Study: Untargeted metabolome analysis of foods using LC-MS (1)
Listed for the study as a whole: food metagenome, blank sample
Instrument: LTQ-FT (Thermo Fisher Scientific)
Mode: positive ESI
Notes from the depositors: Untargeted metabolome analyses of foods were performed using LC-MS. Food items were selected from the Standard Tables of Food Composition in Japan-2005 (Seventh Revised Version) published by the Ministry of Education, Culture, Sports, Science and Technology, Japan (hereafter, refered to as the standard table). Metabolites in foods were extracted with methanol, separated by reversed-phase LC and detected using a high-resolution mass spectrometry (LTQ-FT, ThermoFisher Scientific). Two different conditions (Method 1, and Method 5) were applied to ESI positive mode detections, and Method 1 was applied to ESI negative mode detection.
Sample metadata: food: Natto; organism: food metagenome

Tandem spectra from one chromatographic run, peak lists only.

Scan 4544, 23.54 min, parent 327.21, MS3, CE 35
tall (50-100%): 129.043 198.992 309.165. medium (15-50%): 240.157. short (0-15%): 171.056 212.021 230.067 265.311 283.247.

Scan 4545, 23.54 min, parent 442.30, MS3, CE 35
tall (50-100%): 327.192. medium (15-50%): 198.956. short (0-15%): 128.982 230.226 244.205 309.192 345.308 380.151 406.381 424.329.

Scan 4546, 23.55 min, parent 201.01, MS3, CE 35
tall (50-100%): 173.064. short (0-15%): 127.927 144.483.

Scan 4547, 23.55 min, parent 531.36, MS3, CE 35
tall (50-100%): 513.328. medium (15-50%): 514.448. short (0-15%): 212.231 255.205 272.231 495.878 496.543.

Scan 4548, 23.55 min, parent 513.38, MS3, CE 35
tall (50-100%): 242.112 496.330. medium (15-50%): 212.219 255.150 272.279 403.292 453.166 495.118. short (0-15%): 175.115 214.118 264.307 356.499 435.370 454.352 468.371 471.347 477.195 497.180.

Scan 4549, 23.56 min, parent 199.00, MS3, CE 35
tall (50-100%): 171.009.

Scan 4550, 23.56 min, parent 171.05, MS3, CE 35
tall (50-100%): 71.903. short (0-15%): 100.113 142.579 160.658.

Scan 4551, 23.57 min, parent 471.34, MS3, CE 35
tall (50-100%): 240.132 372.209 453.280. medium (15-50%): 212.142 283.223 354.224 425.305. short (0-15%): 167.890 279.156 297.150 326.279 336.566 340.348 358.278 435.274 454.272.

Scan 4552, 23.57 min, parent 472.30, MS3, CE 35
tall (50-100%): 355.158 426.148 454.228. medium (15-50%): 232.111 341.210. short (0-15%): 244.148 297.900 308.930 327.238 336.882 343.319 354.490 359.121 373.147 427.188 436.614 444.206 455.510.

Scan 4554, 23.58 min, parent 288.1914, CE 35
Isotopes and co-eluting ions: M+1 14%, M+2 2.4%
tall (50-100%): 198.982. short (0-15%): 171.102.

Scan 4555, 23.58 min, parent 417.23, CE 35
tall (50-100%): 219.112. medium (15-50%): 198.996 270.166. short (0-15%): 148.018 171.045 184.040 201.082 225.017 303.023 318.173 398.657 399.282 407.683 408.315.

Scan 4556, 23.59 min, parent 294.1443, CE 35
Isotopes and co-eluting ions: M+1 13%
tall (50-100%): 277.114. medium (15-50%): 147.049. short (0-15%): 120.027 130.029 165.125 249.173 259.043 260.129 276.109 285.199.

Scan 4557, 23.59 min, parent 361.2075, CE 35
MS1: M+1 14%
tall (50-100%): 343.184. medium (15-50%): 242.113. short (0-15%): 213.104 225.062 230.104 297.213 325.066 326.226 344.167.

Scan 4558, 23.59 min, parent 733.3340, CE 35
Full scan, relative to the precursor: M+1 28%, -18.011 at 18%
tall (50-100%): 512.184 658.324 715.349. medium (15-50%): 399.221 545.261 562.360 623.403 640.340 641.407 697.503 698.483 714.347 716.415. short (0-15%): 316.110 417.274 527.222 530.281 620.333.

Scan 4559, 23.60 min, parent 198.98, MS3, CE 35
tall (50-100%): 171.015.

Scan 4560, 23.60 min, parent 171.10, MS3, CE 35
tall (50-100%): 71.953. short (0-15%): 55.142 76.364 100.066 143.050.

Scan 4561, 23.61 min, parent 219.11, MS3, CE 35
tall (50-100%): 147.888 201.095. medium (15-50%): 184.084. short (0-15%): 172.980.

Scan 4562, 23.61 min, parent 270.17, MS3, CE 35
tall (50-100%): 199.064. medium (15-50%): 224.986. short (0-15%): 170.987.

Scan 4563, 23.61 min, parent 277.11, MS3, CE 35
tall (50-100%): 120.026 260.120. medium (15-50%): 249.113. short (0-15%): 102.996 130.067 131.012 148.084.

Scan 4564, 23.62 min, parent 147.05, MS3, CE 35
tall (50-100%): 130.013.

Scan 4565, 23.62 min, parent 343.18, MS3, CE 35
tall (50-100%): 326.255. medium (15-50%): 325.149. short (0-15%): 173.091 213.055 230.192 242.132 297.130.

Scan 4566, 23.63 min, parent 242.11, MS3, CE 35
tall (50-100%): 225.100. medium (15-50%): 85.988. short (0-15%): 130.977 213.845.

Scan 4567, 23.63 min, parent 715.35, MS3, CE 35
tall (50-100%): 358.196 602.486 622.423 697.485 698.328. medium (15-50%): 469.300 486.195 487.327 512.486 526.964 545.233 623.362 640.261 669.576 680.331 696.883. short (0-15%): 383.047 568.439.

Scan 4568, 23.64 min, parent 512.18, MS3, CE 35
tall (50-100%): 316.097 399.217 484.325 494.283. medium (15-50%): 441.246 467.445. short (0-15%): 244.899 281.027 297.990 312.481 333.389 358.196 365.424 384.231 448.191 466.540 469.401 495.445.

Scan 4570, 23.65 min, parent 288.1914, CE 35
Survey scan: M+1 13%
tall (50-100%): 199.057. short (0-15%): 171.122.

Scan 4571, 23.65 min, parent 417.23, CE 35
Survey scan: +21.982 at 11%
tall (50-100%): 219.060. medium (15-50%): 199.089 270.106. short (0-15%): 148.054 171.126 184.025 201.142 225.143 312.162 399.323 407.667 408.332.

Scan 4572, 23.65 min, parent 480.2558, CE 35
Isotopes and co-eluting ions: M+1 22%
tall (50-100%): 235.157 253.092. medium (15-50%): 463.311. short (0-15%): 156.053 308.746 325.275 366.269 402.302 444.669 445.381 446.257 462.262 471.095.

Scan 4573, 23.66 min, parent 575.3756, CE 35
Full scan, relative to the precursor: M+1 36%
tall (50-100%): 288.122. medium (15-50%): 199.082 557.350. short (0-15%): 171.074 349.181 428.244 442.814 456.557 556.272 558.403 563.997 565.480 566.254.

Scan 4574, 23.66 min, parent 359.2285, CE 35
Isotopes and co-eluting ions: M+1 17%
tall (50-100%): 146.941. medium (15-50%): 130.018. short (0-15%): 210.996 212.180 213.084 227.046 245.124 341.043 342.220 347.109 349.901 350.771.

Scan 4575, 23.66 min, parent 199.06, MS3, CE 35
tall (50-100%): 171.080.
